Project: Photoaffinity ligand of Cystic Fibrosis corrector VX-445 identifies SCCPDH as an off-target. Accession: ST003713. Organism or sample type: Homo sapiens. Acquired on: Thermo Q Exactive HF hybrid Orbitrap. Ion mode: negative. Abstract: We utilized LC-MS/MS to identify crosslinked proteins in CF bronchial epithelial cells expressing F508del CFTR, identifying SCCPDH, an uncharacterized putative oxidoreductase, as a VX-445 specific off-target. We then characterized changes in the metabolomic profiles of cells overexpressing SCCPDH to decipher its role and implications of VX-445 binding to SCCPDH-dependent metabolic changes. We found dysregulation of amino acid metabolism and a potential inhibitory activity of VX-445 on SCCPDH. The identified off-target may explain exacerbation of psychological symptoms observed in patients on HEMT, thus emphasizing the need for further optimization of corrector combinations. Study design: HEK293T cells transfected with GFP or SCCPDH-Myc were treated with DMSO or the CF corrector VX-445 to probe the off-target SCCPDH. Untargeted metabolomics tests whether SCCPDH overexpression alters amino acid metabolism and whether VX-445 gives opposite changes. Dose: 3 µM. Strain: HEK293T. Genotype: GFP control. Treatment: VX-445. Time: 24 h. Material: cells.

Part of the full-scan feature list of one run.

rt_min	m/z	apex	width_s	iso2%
2.57	188.949	7.8e4	9	-
2.57	308.998	7.7e4	3	-
2.57	200.998	3.7e4	9	-
2.57	142.992	3.6e4	8	-
2.57	449.006	3.5e4	7	-
2.57	499.003	3.2e4	1	-
2.57	885.552	1.3e5	10	-
2.57	283.030	3.1e4	2	-
2.57	257.005	2.3e4	2	-
2.58	469.029	4.3e4	9	-
2.58	298.996	3.8e4	7	-
2.58	569.024	3.7e4	4	-
2.58	547.022	3.5e4	6	-
2.58	417.017	2.9e4	5	-
2.58	274.996	2.9e4	8	-
2.58	221.004	2.4e4	13	-
2.58	100.933	6.2e4	43	-
2.58	336.993	5.5e4	4	-
2.58	337.029	4.6e4	2	-
2.58	348.993	4.1e4	3	-
2.58	353.004	3.3e4	6	-
2.58	307.002	3.3e4	2	-
2.58	451.002	4.5e4	4	-
2.58	154.992	3.8e4	3	-
2.58	235.000	3.5e4	4	-
2.58	162.838	3.4e4	3	-
2.58	463.002	2.8e4	3	-
2.58	369.035	2.6e4	2	-
2.58	228.990	2.2e4	7	-
2.59	209.004	6.3e4	8	-
2.59	401.005	4.3e4	21	-
2.59	385.011	3.9e4	4	-
2.59	303.007	3.3e4	2	-
2.59	175.060	3.2e4	3	-
2.59	493.012	3.1e4	5	-
2.59	316.986	2.7e4	7	-
2.59	305.003	3.2e4	6	-
2.59	270.976	2.9e4	4	-
2.59	73.029	2.7e4	2	-
2.60	218.988	4.0e4	4	-
2.60	144.959	3.9e4	4	-
2.60	579.028	3.2e4	7	-
2.60	331.002	3.0e4	2	-
2.60	397.010	2.8e4	2	-
2.60	515.051	2.3e4	2	-
2.60	196.072	4.9e4	6	-
2.60	188.049	4.5e4	2	-
2.60	463.022	3.4e4	10	-
2.60	148.990	2.5e4	2	-
2.60	509.024	2.2e4	3	-
2.61	300.992	4.3e4	3	-
2.61	833.521	3.7e4	14	-
2.61	573.020	2.9e4	2	-
2.61	267.010	2.8e4	6	-
2.61	466.997	2.6e4	2	-
2.61	511.003	2.6e4	5	-
2.61	244.971	2.5e4	4	-
2.61	445.031	2.3e4	7	-
2.61	324.993	3.7e4	3	-
2.62	887.567	9.6e4	11	-
2.62	473.004	4.2e4	2	-
2.62	305.023	4.0e4	6	-
2.62	563.016	3.2e4	4	-
2.62	451.039	3.0e4	17	-
2.62	495.028	2.7e4	19	-
2.62	265.010	2.7e4	8	-
2.62	212.997	2.3e4	5	-
2.62	168.066	1.7e5	13	-
2.62	150.055	5.9e4	4	-
2.62	354.983	2.8e4	6	-
2.62	236.995	2.7e4	5	-
2.62	197.002	2.6e4	4	-
2.62	236.971	2.5e4	4	-
2.62	406.996	2.5e4	4	-
2.62	527.034	2.3e4	2	-
2.62	585.019	2.2e4	8	-
2.62	429.037	2.2e4	4	-
2.62	187.048	1.5e5	1	-
2.62	373.010	7.5e4	29	-
2.62	368.999	4.8e4	6	-
2.62	437.023	4.7e4	30	-
2.62	220.766	4.3e4	9	-
2.62	417.000	3.4e4	4	-
2.62	389.005	3.1e4	4	-
2.62	403.021	3.1e4	10	-
2.62	174.998	2.7e4	18	-
2.62	565.012	2.6e4	16	-
2.62	253.010	2.4e4	10	-
2.62	533.006	2.4e4	7	-
2.63	888.571	6.1e4	11	-
2.63	358.995	4.5e4	9	-
2.63	415.021	4.1e4	6	-
2.63	321.018	3.4e4	4	-
2.63	575.034	2.2e4	2	-
2.63	78.919	9.3e4	11	-
2.63	423.008	5.8e4	7	-
2.63	383.015	4.9e4	25	-
2.63	515.015	3.6e4	7	-
2.63	395.014	3.4e4	6	-
2.63	244.985	2.6e4	5	-
2.63	182.987	2.5e4	11	-
2.64	257.005	3.1e4	21	-
2.64	479.015	3.0e4	2	-
2.64	367.019	2.9e4	2	-
2.64	304.986	2.8e4	5	-
2.64	413.025	2.8e4	2	-
2.64	511.040	2.4e4	5	-
2.64	187.048	1.5e5	1	-
2.64	455.014	4.6e4	24	-
2.64	189.040	4.2e4	5	-
2.64	447.027	4.1e4	6	-
2.65	561.037	2.9e4	4	-
2.65	463.002	2.9e4	7	-
2.65	272.997	2.7e4	7	-
2.65	559.021	2.5e4	8	-
2.65	307.002	4.0e4	3	-
2.65	481.013	3.3e4	10	-
2.65	204.989	3.1e4	8	-
2.65	370.995	3.1e4	4	-
2.65	287.012	2.5e4	5	-
2.65	439.002	2.5e4	7	-
2.65	80.917	1.1e5	12	-
2.65	433.011	4.5e4	33	-
2.65	162.982	3.3e4	5	-
2.65	218.988	3.2e4	3	-
2.65	513.019	2.9e4	23	-
2.66	99.926	6.2e4	20	-
2.66	334.997	3.1e4	8	-
2.66	385.011	3.0e4	11	-
2.66	365.024	2.7e4	9	-
2.66	162.048	2.6e4	6	-
2.66	425.024	2.6e4	3	-
2.66	267.006	2.3e4	11	-
2.66	222.764	8.8e4	5	-
2.66	224.763	7.3e4	9	-
2.66	413.005	3.2e4	6	-
2.66	268.985	3.2e4	4	-
2.66	248.999	2.4e4	6	-
2.67	111.008	5.2e4	5	-
2.67	381.019	3.2e4	22	-
2.67	206.988	3.0e4	6	-
2.67	411.009	2.9e4	5	-
2.67	353.024	2.8e4	2	-
2.67	365.004	2.7e4	1	-
2.67	533.042	2.3e4	4	-
2.67	129.019	2.1e5	5	-
2.67	85.029	7.2e4	5	-
2.67	174.012	4.9e4	5	-
2.67	180.989	4.7e4	11	-
2.67	223.000	3.9e4	32	-
2.67	443.015	2.9e4	11	-
2.67	331.002	2.7e4	14	-
2.68	861.552	1.5e5	11	-
2.68	451.002	4.4e4	2	-
2.68	99.045	2.9e4	4	-
2.68	527.015	2.4e4	3	-
2.68	466.997	2.4e4	2	-
2.68	485.024	2.4e4	18	-
2.68	213.004	2.3e4	16	-
2.68	244.971	2.3e4	5	-
2.68	607.023	2.2e4	2	-
2.68	259.063	4.0e4	4	-
2.68	497.024	3.8e4	3	-
2.68	499.004	2.7e4	11	-
2.68	403.001	2.7e4	8	-
2.68	479.034	2.6e4	9	-
2.68	459.010	2.4e4	16	-
2.68	299.016	2.3e4	16	-
2.68	224.995	2.3e4	7	-
2.68	577.032	2.2e4	14	-
2.69	187.048	1.0e5	2	-
2.69	222.765	8.3e4	5	-
2.69	320.998	3.3e4	11	-
2.69	250.995	4.1e4	95	-
2.69	335.014	3.9e4	3	-
2.69	527.035	3.0e4	2	-
2.69	256.985	2.3e4	21	-
2.70	106.040	1.2e5	1	-
2.70	583.040	2.2e4	10	-
2.70	194.993	2.2e4	9	-
2.71	862.555	6.9e4	11	-
2.71	493.012	2.4e4	9	-
2.71	834.523	2.4e4	3	-
2.71	466.997	2.2e4	9	-
2.72	385.030	2.6e4	4	-
2.72	563.033	2.3e4	4	-
2.72	371.015	3.5e4	10	-
2.72	519.026	3.0e4	12	-
2.72	217.011	2.6e4	7	-
2.72	281.005	2.5e4	22	-
2.72	187.048	5.9e4	1	-
2.72	889.582	3.5e4	5	-
2.72	384.994	2.9e4	11	-
2.73	374.990	2.3e4	13	-
2.73	178.815	7.2e4	12	-
2.73	505.011	2.9e4	24	-
2.73	264.991	2.6e4	22	-
2.73	186.922	2.3e4	17	-
2.74	864.571	6.3e4	11	-
2.74	173.003	2.6e4	3	-
